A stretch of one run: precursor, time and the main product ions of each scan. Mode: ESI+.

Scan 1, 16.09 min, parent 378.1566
Ion m/z = 142.055 155.082 157.069 159.073 171.099 183.142 185.130 195.098 197.082 199.085 209.100 211.140 227.118 251.082 253.157 269.289 283.233 293.186 294.110 297.210 307.174 309.157
Height = 12.2 13.1 45.6 56.5 75.4 14.2 16.3 16.0 29.2 19.9 16.8 11.0 11.6 63.6 72.4 11.8 20.9 100.0 26.4 21.9 22.9 24.8

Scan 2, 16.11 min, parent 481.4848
Ion m/z = 239.101 283.117 324.355 325.179 355.187 356.263 380.336 404.317 405.316 406.337 424.378 435.221 436.332 437.327 438.402 448.345 449.342 450.415 462.417 463.426 464.385 465.293
Height = 8.5 14.1 6.9 18.1 57.7 14.8 6.9 100.0 27.7 4.8 7.1 6.5 57.6 15.2 5.4 67.6 27.1 10.0 57.2 17.3 11.7 5.6

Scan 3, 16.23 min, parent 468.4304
Ion m/z = 283.131 296.361 313.090 324.324 357.072 364.366 365.271 366.311 368.333 369.316 376.345 378.258 379.349 394.371 413.133 422.302 436.280 437.332 448.416 449.116 450.370 451.311
Height = 3.1 3.1 3.1 10.5 3.3 17.1 3.0 2.6 100.0 24.1 10.9 2.6 3.1 2.7 4.9 2.5 4.3 2.7 4.2 3.7 8.0 5.6

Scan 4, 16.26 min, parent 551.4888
Ion m/z = 198.017 200.032 256.050 257.088 295.138 347.176 380.305 381.312 406.334 425.107 450.456 480.483 495.295 507.290 508.486 510.295 531.461 532.342 533.212 534.374 535.419 549.224
Height = 18.7 21.0 26.1 12.8 17.5 16.3 100.0 13.1 14.1 13.4 14.1 12.9 35.4 12.4 13.4 17.3 18.0 37.8 30.0 44.9 15.0 18.8

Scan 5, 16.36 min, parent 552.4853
Ion m/z = 185.972 205.085 213.044 214.048 217.045 229.002 230.048 230.989 239.071 241.016 247.097 255.044 256.032 257.047 257.989 258.903 327.157 422.249 438.181 465.297 480.260 494.400
Height = 15.2 7.7 14.6 15.7 8.4 98.1 14.4 7.5 7.3 12.8 10.9 9.3 100.0 89.9 9.6 8.8 9.4 11.8 11.2 8.3 9.1 11.6

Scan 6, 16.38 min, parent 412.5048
Ion m/z = 126.035 238.191 280.142 296.244 306.272 308.314 309.325 322.364 324.286 336.281 338.379 348.354 352.365 354.348 355.204 364.282 366.360 367.297 381.272 393.271 394.311 395.316
Height = 10.3 6.7 23.6 26.3 11.1 100.0 36.9 14.2 7.6 10.7 7.5 8.6 10.6 12.3 7.2 17.8 23.9 6.1 7.7 16.4 58.9 21.2

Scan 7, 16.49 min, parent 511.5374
Ion m/z = 256.207 283.104 296.305 297.343 327.255 364.343 420.322 425.310 426.384 427.261 438.355 443.332 444.346 445.328 492.464 493.379 494.404
Height = 1.2 1.6 35.5 10.8 1.1 2.8 1.2 12.4 6.1 1.3 1.3 100.0 31.7 4.4 1.2 7.4 2.4

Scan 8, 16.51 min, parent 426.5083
Ion m/z = 125.038 147.087 240.226 294.337 295.329 296.300 322.363 323.340 324.299 325.281 327.224 350.363 351.301 368.327 369.325 370.268 382.341 383.348 394.310 407.292 408.203 409.337
Height = 1.7 4.8 1.7 4.7 1.8 5.6 95.3 20.9 73.3 18.5 4.5 2.3 1.8 100.0 20.9 1.9 17.2 1.9 2.2 5.0 3.1 1.9

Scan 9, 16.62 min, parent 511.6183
Ion m/z = 243.063 296.308 297.352 424.333 425.316 426.373 437.300 443.339 444.325 445.322 493.317 494.418
Height = 1.3 31.9 6.0 1.4 12.4 5.7 1.2 100.0 31.2 2.8 7.9 2.3

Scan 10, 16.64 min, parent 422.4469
Ion m/z = 126.082 127.127 134.097 135.083 148.120 195.053 238.129 253.169 296.261 297.272 322.182 336.211 337.245 338.312 350.252 351.160 352.137 364.368 377.258 392.329 404.366 405.219
Height = 4.2 2.6 49.3 5.2 13.6 9.8 3.5 3.5 44.8 10.7 12.3 100.0 47.6 5.0 8.0 5.3 2.7 3.0 7.0 2.5 25.5 5.5

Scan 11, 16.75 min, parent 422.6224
Ion m/z = 120.144 134.105 135.098 148.094 162.075 195.104 210.056 252.108 296.239 297.267 322.232 323.264 336.253 337.221 338.226 350.263 351.205 364.293 365.278 377.256 404.356 405.379
Height = 1.9 23.7 2.9 9.4 2.7 4.4 1.8 2.0 7.2 2.1 12.6 4.8 100.0 34.0 4.9 15.8 3.7 3.9 1.6 3.7 14.3 4.6

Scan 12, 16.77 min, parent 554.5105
Ion m/z = 221.045 311.317 324.248 325.322 327.092 328.092 367.240 371.130 380.253 384.161 422.421 486.210 491.272 495.402 496.349 497.439 510.397 535.362 536.228 536.486 537.352 538.396
Height = 17.9 19.6 100.0 25.0 21.9 10.7 15.5 35.7 13.7 13.3 10.9 17.6 10.5 12.1 18.5 14.7 24.0 20.6 18.8 11.4 27.7 43.6

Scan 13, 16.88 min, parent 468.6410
Ion m/z = 296.341 308.305 309.295 324.287 325.340 336.323 338.272 350.296 352.302 354.266 355.328 362.332 364.269 380.311 381.320 382.369 410.290 411.302 422.338 438.364 439.345 440.433
Height = 28.1 55.0 21.4 35.2 10.2 11.4 14.1 42.5 38.7 59.9 12.4 11.3 12.6 100.0 20.8 11.5 15.3 21.9 13.4 41.0 19.1 12.3

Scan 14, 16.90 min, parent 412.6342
Ion m/z = 126.125 238.175 267.181 280.223 296.278 297.241 306.229 308.304 309.289 322.345 324.309 336.338 337.281 338.329 348.396 354.252 355.283 364.312 366.320 367.402 394.382 395.342
Height = 10.5 4.7 5.5 17.0 14.0 5.5 6.7 100.0 27.9 5.2 10.5 8.8 6.8 4.7 11.4 26.1 6.2 17.5 12.5 6.9 7.8 8.5

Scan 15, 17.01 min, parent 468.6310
Ion m/z = 308.267 309.340 324.316 336.286 338.339 339.262 350.312 352.420 354.294 364.424 366.303 367.311 368.341 380.329 381.332 382.368 383.308 410.331 422.388 426.293 438.316 450.386
Height = 44.0 13.6 14.4 6.8 13.4 5.5 9.8 9.6 20.7 9.7 38.1 12.3 20.4 100.0 35.8 26.8 6.7 30.3 5.6 29.2 18.5 7.9

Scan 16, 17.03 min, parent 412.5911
Ion m/z = 126.122 280.194 296.317 297.291 306.199 308.280 309.283 322.295 324.244 336.279 337.270 338.309 348.348 354.235 354.431 364.348 366.276 382.336 393.259 394.307 395.263 395.420
Height = 14.3 44.3 25.8 7.7 9.3 100.0 18.9 11.9 10.5 11.8 9.1 21.0 16.6 15.1 8.5 20.7 31.7 7.9 12.7 41.1 28.4 7.1

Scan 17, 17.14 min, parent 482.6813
Ion m/z = 283.131 296.301 322.353 323.376 324.317 325.349 336.283 350.333 352.279 366.326 367.369 368.343 369.378 394.356 395.363 396.302 410.380 420.363 436.289 438.346 439.352 463.493
Height = 13.0 7.6 40.8 6.7 24.4 4.6 5.2 10.0 7.4 8.7 4.9 44.0 8.8 100.0 26.8 5.5 7.7 6.0 4.4 25.7 8.6 4.7

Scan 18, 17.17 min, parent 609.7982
Ion m/z = 268.900 284.943 297.312 324.283 325.315 350.249 354.999 355.987 368.427 392.305 438.367 450.464 464.387 470.303 495.204 496.408 497.429 522.502 523.460 552.349 591.255 591.506
Height = 20.4 8.5 11.8 52.1 13.6 14.1 100.0 17.2 12.4 16.0 34.0 34.6 11.3 8.2 11.0 50.2 15.7 54.5 9.0 9.9 12.6 11.5

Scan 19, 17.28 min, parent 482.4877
Ion m/z = 283.128 296.315 322.345 324.275 326.335 336.289 350.267 352.290 366.383 367.268 368.302 382.382 394.318 395.382 408.369 410.309 438.341 463.247 463.452 464.487 465.204 466.991
Height = 91.2 83.0 68.8 94.9 25.0 20.0 19.9 58.2 24.3 19.7 44.2 20.0 100.0 32.5 22.6 27.3 20.4 29.3 22.2 30.0 37.4 17.1

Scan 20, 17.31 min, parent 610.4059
Ion m/z = 268.897 324.264 325.304 338.329 354.980 355.997 357.085 368.324 396.334 420.386 424.385 438.256 450.424 451.403 478.375 479.371 496.355 497.430 522.437 523.347 552.411 591.257
Height = 14.1 100.0 19.8 9.3 54.1 19.6 9.6 13.3 8.5 10.9 10.5 16.7 39.5 8.9 12.6 9.0 40.9 18.3 58.4 19.7 19.0 10.1

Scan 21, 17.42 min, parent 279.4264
Ion m/z = 121.108 131.065 134.996 149.051 159.030 163.051 167.036 168.040 169.026 172.064 173.024 177.055 181.003 181.172 183.084 191.030 205.099 207.057 208.056 209.015 236.210 264.140
Height = 29.7 12.1 23.8 50.7 15.2 12.9 10.5 8.6 13.4 7.3 18.4 20.4 10.6 9.2 12.1 17.0 8.7 11.8 100.0 19.9 12.7 7.7

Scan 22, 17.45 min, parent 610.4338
Ion m/z = 268.882 296.329 324.403 325.189 355.024 356.014 368.269 371.004 438.384 450.435 470.992 496.347 522.445 552.919 563.391 565.555 580.438 581.534 590.504 591.377 592.017 592.385
Height = 23.0 8.4 16.9 7.2 100.0 19.8 15.2 9.2 9.1 11.4 9.4 16.3 18.4 7.9 12.3 7.4 15.9 20.1 11.4 38.1 8.5 15.3

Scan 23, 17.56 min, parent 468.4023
Ion m/z = 239.075 308.281 313.120 322.325 324.321 339.140 357.096 364.397 366.385 368.351 380.353 381.373 392.380 394.320 395.321 396.342 413.138 422.446 436.392 450.212 450.447 451.169
Height = 15.7 11.5 20.4 20.0 17.5 15.0 9.5 14.4 16.3 12.8 59.9 14.2 13.7 100.0 32.7 15.1 17.6 21.2 12.6 11.6 8.5 13.5

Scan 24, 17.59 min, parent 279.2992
Ion m/z = 105.095 107.928 119.036 121.061 131.102 135.049 137.013 145.061 149.084 163.001 166.974 173.028 177.033 181.005 191.116 195.007 201.152 205.016 207.180 208.054 209.106 247.192
Height = 9.2 8.8 17.8 36.7 13.2 34.2 12.0 10.3 40.0 11.1 27.7 16.1 19.0 13.6 12.1 8.4 18.9 11.4 8.4 100.0 31.3 14.9

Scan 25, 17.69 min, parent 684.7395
Ion m/z = 268.906 284.962 324.970 326.911 342.920 355.004 355.994 358.888 359.322 359.651 359.996 360.346 360.799 361.201 361.751 363.986 374.658 393.285 429.000 429.994 430.974 447.368
Height = 4.0 2.6 3.5 1.5 2.2 25.2 9.2 7.6 1.9 2.2 5.2 2.8 1.9 1.6 3.6 1.4 1.9 3.0 100.0 35.5 12.9 1.6

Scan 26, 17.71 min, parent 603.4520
Ion m/z = 191.092 245.110 247.108 248.258 265.198 266.219 321.214 424.376 519.289 527.380 529.387 539.700 541.328 545.462 551.742 556.025 557.364 575.434 584.172 584.436 585.316 601.286
Height = 9.7 12.5 12.7 8.3 100.0 19.1 22.7 10.0 8.3 14.1 12.6 15.1 20.2 11.2 11.7 9.1 22.9 8.7 22.7 11.9 11.3 8.9

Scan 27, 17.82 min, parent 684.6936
Ion m/z = 268.925 270.914 284.941 324.941 355.015 356.012 357.048 358.896 360.023 360.950 361.402 362.860 363.409 364.791 374.451 377.273 393.266 428.993 430.002 430.964 445.009 638.112
Height = 8.7 2.3 2.8 4.3 27.5 6.5 5.0 10.5 4.9 2.9 2.3 2.6 2.5 2.4 3.5 4.2 3.1 100.0 32.2 9.3 4.8 2.7

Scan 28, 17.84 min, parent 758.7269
Ion m/z = 496.286 501.241 502.242 573.413 577.452 664.337 665.258 666.245 674.478 710.295 711.194 712.248 720.209 737.562 738.247 738.579 739.528 741.542 745.651 745.994 747.617 756.492
Height = 15.2 30.5 20.5 9.3 10.0 100.0 54.0 13.6 8.9 59.6 43.8 10.4 10.3 11.0 15.4 27.4 13.1 8.4 9.8 12.4 19.8 14.0

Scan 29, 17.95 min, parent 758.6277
Ion m/z = 501.220 502.285 551.486 604.461 664.287 665.233 666.383 667.340 671.336 681.714 696.991 710.286 710.544 711.335 712.124 735.496 738.149 738.598 739.400 741.031 744.022 756.416
Height = 7.0 8.7 6.7 9.5 100.0 32.3 15.7 6.8 6.9 7.3 7.8 39.2 10.3 14.0 11.4 9.0 9.7 12.1 13.0 7.6 6.2 7.0

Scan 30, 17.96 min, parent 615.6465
Ion m/z = 259.128 317.279 329.268 333.276 335.226 337.261 353.314 415.124 503.312 505.284 517.423 523.413 524.389 531.423 541.342 546.256 557.336 559.358 597.396 598.373 599.437 603.053
Height = 6.3 8.5 7.8 6.2 8.0 9.2 6.3 6.0 6.4 8.8 12.1 20.9 5.5 8.9 14.6 5.6 9.5 11.0 100.0 37.4 10.3 7.0

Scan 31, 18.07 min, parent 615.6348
Ion m/z = 297.213 317.212 323.243 335.254 337.268 339.365 449.253 505.381 506.338 519.382 523.448 524.445 531.354 541.398 542.414 545.406 557.362 559.403 579.413 597.362 598.397 599.375
Height = 8.0 8.3 7.3 8.5 20.8 8.2 7.4 11.7 8.0 11.0 29.7 11.0 15.1 16.9 10.3 8.6 6.8 15.7 7.9 100.0 45.2 11.5

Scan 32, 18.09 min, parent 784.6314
Ion m/z = 502.292 529.303 598.459 599.740 603.545 613.495 722.425 723.392 723.615 736.118 737.295 737.496 738.377 740.495 743.130 743.413 746.487 752.234 764.390 764.596 766.180 781.682
Height = 35.2 39.3 50.5 33.7 41.6 36.4 57.3 51.5 30.3 41.6 100.0 31.5 43.3 33.7 46.8 42.5 32.9 32.9 35.0 34.4 98.3 32.4

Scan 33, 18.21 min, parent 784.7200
Ion m/z = 410.209 502.255 571.335 591.036 599.368 685.089 719.770 720.495 722.422 729.398 736.396 738.111 739.574 743.311 745.490 758.887 760.839 763.816 764.564 765.435 766.489 767.328
Height = 41.3 69.1 52.7 45.3 46.1 42.2 73.2 60.5 100.0 44.1 42.4 44.9 43.7 43.8 65.0 45.8 41.7 65.3 75.4 63.9 50.1 89.5

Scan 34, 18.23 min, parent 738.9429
Ion m/z = 236.104 237.058 238.018 259.325 276.222 438.396 456.338 457.328 458.376 474.312 475.333 482.347 483.324 500.338 501.299 538.483 539.483 558.409 559.509 577.183 690.507 719.520
Height = 15.3 3.4 1.7 2.1 4.0 1.9 100.0 33.0 4.0 42.3 7.4 57.0 10.8 13.5 4.9 3.0 2.0 4.5 2.0 1.8 2.1 2.3

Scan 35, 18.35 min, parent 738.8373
Ion m/z = 236.112 438.411 456.336 457.333 458.406 474.274 474.421 475.326 480.270 482.412 483.321 500.269 501.323 538.395 539.417 557.349 583.820 638.570 651.992 676.244 691.693 719.767
Height = 22.7 3.0 100.0 30.5 4.0 38.4 9.1 12.0 5.3 42.9 14.4 9.9 4.3 3.4 3.4 3.5 2.7 3.5 2.9 3.6 4.7 2.7

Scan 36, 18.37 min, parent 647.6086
Ion m/z = 234.880 291.072 329.070 335.105 337.147 347.253 385.193 441.230 442.192 557.202 586.336 586.593 591.281 592.321 593.377 602.159 603.212 605.229 626.803 629.332 629.836 630.141
Height = 12.0 24.5 12.0 11.4 11.2 12.9 48.2 100.0 21.3 12.0 12.5 13.7 37.9 25.0 17.6 17.7 22.1 11.2 14.9 11.9 11.8 16.2

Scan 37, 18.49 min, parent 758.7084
Ion m/z = 474.929 480.336 567.589 567.813 576.573 657.890 681.989 684.215 698.749 700.334 701.191 704.415 706.127 710.768 712.612 713.236 715.884 717.839 718.634 730.866 741.339 749.064
Height = 53.7 58.3 59.2 52.7 74.0 55.1 72.8 67.2 59.5 54.6 56.4 66.9 51.6 58.3 67.4 71.4 51.6 100.0 54.2 55.0 66.4 59.8

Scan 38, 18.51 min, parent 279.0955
Ion m/z = 111.109 121.047 139.033 149.075 154.991 163.001 177.033 180.076 191.044 208.037 209.101 218.897 219.209 234.149 258.039 259.001 260.104 264.107 264.897 276.023 276.744 277.341
Height = 15.6 17.6 12.8 63.7 12.5 18.6 21.4 29.9 14.7 100.0 17.6 22.5 16.6 17.2 12.8 28.3 21.1 25.3 14.1 38.7 29.1 18.3

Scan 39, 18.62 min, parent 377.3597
Ion m/z = 157.107 159.128 171.127 195.045 197.068 198.028 223.084 237.117 249.126 250.227 251.137 252.093 253.112 254.214 269.012 278.925 293.171 297.215 320.790 332.101 332.807 361.198
Height = 25.4 27.2 38.7 12.1 23.5 10.9 12.6 11.9 30.2 14.5 100.0 25.9 15.3 10.3 29.0 42.8 24.2 12.0 27.9 15.6 12.1 13.4

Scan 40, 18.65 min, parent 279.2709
Ion m/z = 107.050 123.078 135.150 149.085 154.084 161.106 164.084 168.974 177.032 180.026 180.866 207.045 208.060 209.121 219.235 236.874 244.996 254.824 257.801 259.868 275.854 277.074
Height = 54.8 22.0 41.7 55.9 22.5 29.0 22.8 39.0 44.5 69.4 28.2 71.7 100.0 33.0 24.3 22.1 24.7 24.5 29.4 51.6 36.7 37.1

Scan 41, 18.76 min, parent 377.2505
Ion m/z = 129.072 157.068 159.078 171.098 197.060 209.070 224.148 250.061 251.106 252.158 253.138 256.982 268.924 278.907 293.156 294.092 297.162 307.153 320.827 332.104 357.951 361.232
Height = 10.4 31.2 22.0 24.5 11.2 16.8 9.1 11.8 100.0 20.0 19.3 18.2 11.4 43.6 30.3 10.1 10.6 15.1 12.4 10.3 10.3 20.3

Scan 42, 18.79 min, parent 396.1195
Ion m/z = 134.068 199.113 251.120 252.179 253.167 268.106 269.168 270.149 271.143 293.178 310.067 311.134 312.186 337.189 338.133 350.086 363.286 364.279 376.240 377.287 378.223 379.274
Height = 14.3 14.6 80.8 16.3 40.8 21.7 58.0 17.9 58.4 20.8 26.9 45.1 15.5 52.0 17.6 15.0 95.6 20.9 100.0 83.9 60.0 25.3

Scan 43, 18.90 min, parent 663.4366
Ion m/z = 336.136 337.234 495.186 496.300 549.184 551.265 552.267 552.805 599.773 607.302 608.295 609.210 616.547 616.889 618.352 624.124 640.147 643.643 647.095 647.335 648.355 652.458
Height = 10.6 4.8 25.3 17.0 13.1 86.0 29.2 4.0 4.4 100.0 28.2 5.0 8.4 9.9 8.9 5.8 4.7 7.7 8.6 5.5 5.7 8.0

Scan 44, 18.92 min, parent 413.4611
Ion m/z = 170.957 272.210 281.112 301.134 301.979 329.897 351.887 366.082 366.732 367.025 367.880 369.721 375.272 381.787 384.031 384.971 391.433 394.361 396.083 397.142 407.968 411.281
Height = 31.4 19.9 11.3 100.0 15.1 17.4 11.0 14.0 13.5 21.4 11.6 12.1 13.7 13.7 13.1 22.6 16.8 20.7 14.2 19.0 11.4 11.4

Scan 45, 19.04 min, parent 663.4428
Ion m/z = 373.741 495.204 496.267 497.204 547.459 551.221 551.652 552.202 552.380 553.162 570.928 587.491 598.553 607.248 607.808 608.244 608.804 609.929 617.959 643.553 651.772 655.338
Height = 2.4 63.4 19.8 4.3 2.9 100.0 14.8 42.6 9.4 3.2 2.1 6.5 7.6 100.0 5.5 26.9 3.5 5.0 3.7 4.9 3.3 2.7

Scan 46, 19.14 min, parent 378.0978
Ion m/z = 131.077 133.090 145.051 157.109 159.064 171.078 183.112 185.079 187.129 197.074 199.115 211.070 223.175 237.174 251.097 253.110 253.278 254.161 293.179 295.186 309.198 349.221
Height = 16.0 14.4 30.1 41.9 100.0 53.2 33.4 19.2 33.5 39.5 19.9 22.2 23.2 15.4 65.3 92.6 31.6 16.7 22.4 62.4 84.7 14.5

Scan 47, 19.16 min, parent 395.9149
Ion m/z = 170.042 177.108 199.077 216.967 251.208 253.174 254.195 268.107 269.108 270.080 271.142 299.116 310.040 314.228 336.992 350.142 363.283 364.285 376.233 377.305 378.279 379.331
Height = 16.9 17.2 27.1 19.0 68.8 68.1 15.9 20.8 37.4 25.5 52.3 14.7 31.3 15.6 15.9 15.8 100.0 23.6 58.1 72.5 59.3 31.4

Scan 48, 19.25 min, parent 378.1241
Ion m/z = 142.082 145.042 155.173 157.059 158.093 159.087 171.114 185.131 197.161 201.126 209.096 211.096 238.999 251.122 253.164 271.325 293.138 294.034 295.276 309.218 323.186 355.939
Height = 21.5 28.6 20.5 29.7 16.1 56.0 76.5 23.3 27.1 16.1 19.3 20.8 21.5 23.5 100.0 21.4 25.3 26.6 43.2 27.1 27.5 21.7

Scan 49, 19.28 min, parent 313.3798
Ion m/z = 109.082 111.115 122.992 124.853 130.991 147.014 149.022 165.178 173.112 187.115 211.178 239.083 255.147 257.234 265.178 269.897 277.053 284.305 285.334 295.991 296.368 311.116
Height = 39.2 14.4 33.0 35.7 14.6 94.9 20.3 31.1 17.3 20.6 38.9 46.6 20.1 95.3 24.8 50.9 35.9 32.4 21.1 24.7 100.0 13.7

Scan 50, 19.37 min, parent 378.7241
Ion m/z = 142.098 157.095 159.099 171.047 172.011 197.039 199.126 209.109 215.035 239.197 252.135 253.154 266.959 278.912 279.168 292.793 293.146 295.162 309.204 321.206 332.166 356.327
Height = 32.9 53.8 100.0 55.6 23.7 46.0 17.8 16.1 22.6 21.1 27.5 54.4 19.1 19.5 17.1 18.3 28.1 63.0 60.7 22.6 17.7 21.9

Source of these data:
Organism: Fungi
Acquired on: amaZon X
Preparation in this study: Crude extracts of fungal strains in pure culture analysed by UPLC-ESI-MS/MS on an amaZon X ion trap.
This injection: method: UPLC-ESI-MS/MS, amaZon X; material: crude extract of pure fungal culture; setting: root endosphere isolate
Title: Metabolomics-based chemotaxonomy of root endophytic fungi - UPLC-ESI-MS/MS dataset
